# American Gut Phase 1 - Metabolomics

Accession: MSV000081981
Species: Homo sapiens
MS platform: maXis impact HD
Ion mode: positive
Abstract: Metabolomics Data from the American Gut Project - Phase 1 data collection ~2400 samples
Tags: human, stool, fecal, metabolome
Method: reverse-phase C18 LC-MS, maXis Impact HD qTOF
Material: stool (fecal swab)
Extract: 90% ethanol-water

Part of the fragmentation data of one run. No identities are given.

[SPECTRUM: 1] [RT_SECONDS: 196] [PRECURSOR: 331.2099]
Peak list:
(133.0868, 4.2)
(189.0185, 3.5)
(227.2099, 3.6)
(240.1140, 3.9)
(250.2497, 7.0)
(252.2310, 9.8)
(312.2569, 13.7)
(313.2567, 3.3)
(329.1920, 11.3)
(331.2078, 100.0)
END

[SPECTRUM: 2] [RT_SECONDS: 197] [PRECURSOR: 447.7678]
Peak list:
(89.0608, 25.8)
(133.0861, 100.0)
(144.0749, 67.9)
(177.1097, 55.7)
(188.1055, 43.4)
(199.1290, 39.4)
(210.1108, 26.2)
(243.1559, 37.5)
(439.2776, 26.7)
(439.7623, 25.3)
END

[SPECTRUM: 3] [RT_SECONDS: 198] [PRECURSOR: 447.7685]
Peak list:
(89.0588, 76.6)
(133.0869, 100.0)
(166.0877, 37.9)
(177.1086, 33.1)
(188.1021, 61.3)
(193.0494, 43.6)
(210.1117, 34.7)
(276.1611, 46.0)
(439.2478, 72.6)
(439.7568, 38.7)
END

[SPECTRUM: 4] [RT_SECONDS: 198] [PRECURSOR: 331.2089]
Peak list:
(218.8304, 4.1)
(250.2553, 11.2)
(251.2075, 4.6)
(251.2496, 4.3)
(252.2267, 4.5)
(268.2648, 7.1)
(295.9100, 4.1)
(312.2535, 22.4)
(329.1936, 12.8)
(331.2115, 100.0)
END

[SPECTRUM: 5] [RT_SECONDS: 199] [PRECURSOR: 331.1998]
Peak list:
(136.0138, 45.7)
(149.1337, 35.7)
(177.0969, 37.1)
(229.0777, 47.2)
(250.2501, 65.7)
(252.2396, 41.4)
(253.2363, 37.1)
(285.8809, 45.7)
(312.1973, 72.8)
(312.2544, 100.0)
END

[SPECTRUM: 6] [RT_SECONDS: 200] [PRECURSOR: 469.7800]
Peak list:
(89.0581, 54.2)
(124.0759, 30.7)
(133.0854, 55.2)
(144.0770, 54.7)
(177.1123, 91.5)
(210.1156, 30.7)
(265.1613, 37.7)
(276.1598, 51.9)
(461.2655, 100.0)
(461.7641, 28.8)
END

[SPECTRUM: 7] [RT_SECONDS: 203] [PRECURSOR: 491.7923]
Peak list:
(89.0597, 100.0)
(133.0872, 79.6)
(144.0777, 21.3)
(177.1149, 23.8)
(188.1051, 32.0)
(193.0523, 16.7)
(232.1291, 19.3)
(480.8016, 31.2)
(483.2847, 26.3)
(483.7764, 28.9)
END

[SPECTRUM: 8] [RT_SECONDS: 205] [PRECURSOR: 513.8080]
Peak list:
(89.0604, 56.4)
(133.0869, 100.0)
(144.0786, 73.6)
(188.1060, 41.7)
(210.1147, 50.9)
(232.1298, 45.4)
(276.1587, 46.6)
(494.2975, 65.0)
(502.8237, 38.6)
(505.2906, 71.8)
END

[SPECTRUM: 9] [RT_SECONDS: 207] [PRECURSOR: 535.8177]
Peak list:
(89.0612, 54.4)
(133.0856, 36.8)
(193.0475, 100.0)
(221.1340, 34.7)
(232.1297, 67.3)
(298.1699, 40.4)
(524.8261, 48.7)
(527.3052, 60.1)
(527.8067, 68.4)
(535.8104, 63.2)
END

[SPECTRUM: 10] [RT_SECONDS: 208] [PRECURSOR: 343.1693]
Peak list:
(111.0452, 10.4)
(157.9999, 8.7)
(194.0940, 10.1)
(201.0172, 9.3)
(242.1427, 8.1)
(256.8837, 8.1)
(314.3351, 12.8)
(320.9670, 8.1)
(327.9790, 9.6)
(343.1704, 100.0)
END

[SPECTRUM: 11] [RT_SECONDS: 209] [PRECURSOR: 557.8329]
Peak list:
(89.0592, 89.2)
(133.0829, 35.4)
(177.1146, 43.1)
(210.1167, 25.1)
(254.1404, 31.8)
(276.1546, 34.4)
(549.3215, 100.0)
(549.8251, 50.2)
(555.3483, 25.6)
(557.8372, 51.3)
END

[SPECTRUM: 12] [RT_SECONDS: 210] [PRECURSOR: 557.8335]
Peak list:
(89.0593, 60.4)
(133.0875, 49.4)
(177.1068, 52.9)
(188.1079, 39.1)
(243.1496, 31.6)
(254.1527, 54.0)
(546.8507, 41.9)
(547.3525, 35.6)
(549.3149, 85.1)
(557.8299, 100.0)
END

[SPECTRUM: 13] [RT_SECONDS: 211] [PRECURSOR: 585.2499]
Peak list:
(114.0680, 8.9)
(185.1118, 7.6)
(404.8022, 10.4)
(419.2231, 8.4)
(513.1893, 8.4)
(563.0349, 7.9)
(582.3223, 62.5)
(582.8262, 71.8)
(583.3265, 20.6)
(585.2512, 100.0)
END

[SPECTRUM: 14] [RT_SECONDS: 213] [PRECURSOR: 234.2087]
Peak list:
(79.0536, 5.7)
(122.0826, 8.9)
(172.1651, 6.5)
(186.1830, 37.6)
(187.1923, 8.1)
(188.9708, 7.3)
(189.1634, 7.3)
(211.0488, 8.1)
(223.9576, 7.0)
(234.2062, 100.0)
END

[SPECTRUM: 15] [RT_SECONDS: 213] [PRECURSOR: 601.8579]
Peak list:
(89.0589, 50.9)
(133.0876, 84.3)
(177.1007, 30.6)
(204.0110, 31.5)
(230.1495, 35.2)
(276.1526, 47.2)
(361.8402, 40.7)
(593.3410, 100.0)
(599.2369, 43.5)
(601.8558, 68.5)
END

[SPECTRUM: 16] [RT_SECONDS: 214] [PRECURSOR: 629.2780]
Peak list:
(119.0819, 7.3)
(309.1708, 8.8)
(382.0254, 6.4)
(438.1579, 6.9)
(525.4078, 6.2)
(534.2000, 6.4)
(626.3510, 33.4)
(626.8498, 21.1)
(627.3953, 8.5)
(629.2808, 100.0)
END

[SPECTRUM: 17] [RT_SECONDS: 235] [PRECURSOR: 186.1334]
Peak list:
(75.0253, 10.5)
(79.0202, 9.8)
(107.0514, 12.9)
(117.9823, 8.2)
(127.0934, 12.9)
(145.1029, 16.6)
(160.9855, 8.6)
(163.1138, 100.0)
(164.1147, 11.0)
(181.1265, 16.1)
END

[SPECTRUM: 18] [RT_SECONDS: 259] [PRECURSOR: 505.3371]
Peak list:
(139.1099, 5.2)
(154.0780, 7.2)
(174.1881, 6.6)
(215.1366, 4.8)
(253.2034, 4.6)
(301.0524, 7.0)
(396.4850, 6.8)
(430.9968, 5.2)
(451.1499, 9.5)
(505.3342, 100.0)
END

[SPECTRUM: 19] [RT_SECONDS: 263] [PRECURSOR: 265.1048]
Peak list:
(110.0625, 8.4)
(137.9660, 8.0)
(149.0195, 9.4)
(154.9447, 7.4)
(172.9581, 9.4)
(174.1929, 10.4)
(197.0126, 7.7)
(247.0822, 8.7)
(249.2019, 9.4)
(265.1047, 100.0)
END

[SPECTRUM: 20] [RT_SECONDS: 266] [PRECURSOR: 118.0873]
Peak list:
(117.0702, 14.5)
(117.9615, 6.5)
(117.9958, 9.5)
(118.0860, 100.0)
END

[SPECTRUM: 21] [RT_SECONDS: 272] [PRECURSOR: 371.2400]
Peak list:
(125.0916, 11.8)
(157.0973, 11.8)
(193.9178, 12.1)
(206.1372, 14.9)
(237.1450, 17.0)
(287.9540, 11.4)
(339.0002, 15.2)
(349.9867, 11.4)
(358.0134, 30.1)
(371.2383, 100.0)
END

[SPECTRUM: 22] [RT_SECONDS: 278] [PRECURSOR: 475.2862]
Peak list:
(119.0882, 9.1)
(149.0444, 10.3)
(167.0214, 11.8)
(201.0616, 9.7)
(325.1008, 13.2)
(328.8306, 9.4)
(429.2762, 9.4)
(435.2246, 9.1)
(437.3258, 8.8)
(475.2872, 100.0)
END

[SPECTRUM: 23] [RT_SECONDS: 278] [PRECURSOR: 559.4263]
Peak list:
(117.0903, 100.0)
(169.1223, 60.8)
(175.1316, 77.4)
(303.1663, 40.2)
(337.0078, 33.3)
(439.9715, 50.0)
(499.5224, 32.3)
(541.3875, 65.7)
(556.0729, 32.3)
(557.3185, 40.2)
END

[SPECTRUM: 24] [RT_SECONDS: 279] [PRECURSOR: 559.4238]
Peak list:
(117.0720, 25.4)
(117.0918, 100.0)
(175.1104, 24.6)
(175.1319, 64.9)
(233.1686, 35.8)
(527.2732, 29.1)
(538.7958, 29.1)
(541.3873, 85.1)
(542.3968, 29.9)
(556.2961, 31.3)
END

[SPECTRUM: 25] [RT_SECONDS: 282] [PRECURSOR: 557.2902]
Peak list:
(121.1023, 6.0)
(175.1371, 11.2)
(245.1590, 7.4)
(529.1816, 6.6)
(541.4001, 6.4)
(542.3933, 7.2)
(554.2531, 8.0)
(554.4127, 6.0)
(555.3182, 7.4)
(557.2963, 100.0)
END

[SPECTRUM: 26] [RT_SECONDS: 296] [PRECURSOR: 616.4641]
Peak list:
(243.9366, 76.7)
(245.9367, 94.8)
(246.9233, 78.8)
(247.9322, 100.0)
(274.9333, 76.7)
(287.9492, 78.2)
(331.9550, 86.5)
(373.9643, 74.6)
(393.9706, 65.8)
(540.0014, 79.3)
END

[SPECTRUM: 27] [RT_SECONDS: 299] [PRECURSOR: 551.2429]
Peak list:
(130.1076, 11.5)
(149.0235, 39.2)
(193.0517, 100.0)
(296.1972, 11.5)
(385.0708, 14.6)
(385.0990, 30.9)
(386.0976, 18.4)
(431.1902, 13.5)
(492.2086, 17.0)
(551.2372, 70.1)
END

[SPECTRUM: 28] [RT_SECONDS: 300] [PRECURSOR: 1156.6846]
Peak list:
(212.1663, 18.8)
(425.2353, 13.1)
(538.3257, 26.0)
(556.3354, 18.8)
(601.3665, 18.3)
(669.4072, 10.6)
(734.4523, 10.6)
(752.4468, 14.9)
(945.5168, 20.1)
(1156.6815, 100.0)
END

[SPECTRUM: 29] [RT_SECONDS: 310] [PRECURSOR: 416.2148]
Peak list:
(83.0493, 2.0)
(91.0523, 3.0)
(107.0866, 2.1)
(119.0455, 2.5)
(119.0851, 100.0)
(120.0875, 12.0)
(135.0792, 14.8)
(175.1412, 2.0)
(281.1436, 2.5)
(321.1275, 2.3)
END

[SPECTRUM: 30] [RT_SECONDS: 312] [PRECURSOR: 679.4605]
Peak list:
(169.1053, 4.4)
(230.9935, 3.5)
(371.1652, 5.4)
(509.2650, 3.7)
(547.3156, 3.7)
(602.0388, 3.7)
(613.3682, 4.8)
(634.6862, 3.5)
(676.5266, 5.1)
(679.4618, 100.0)
END
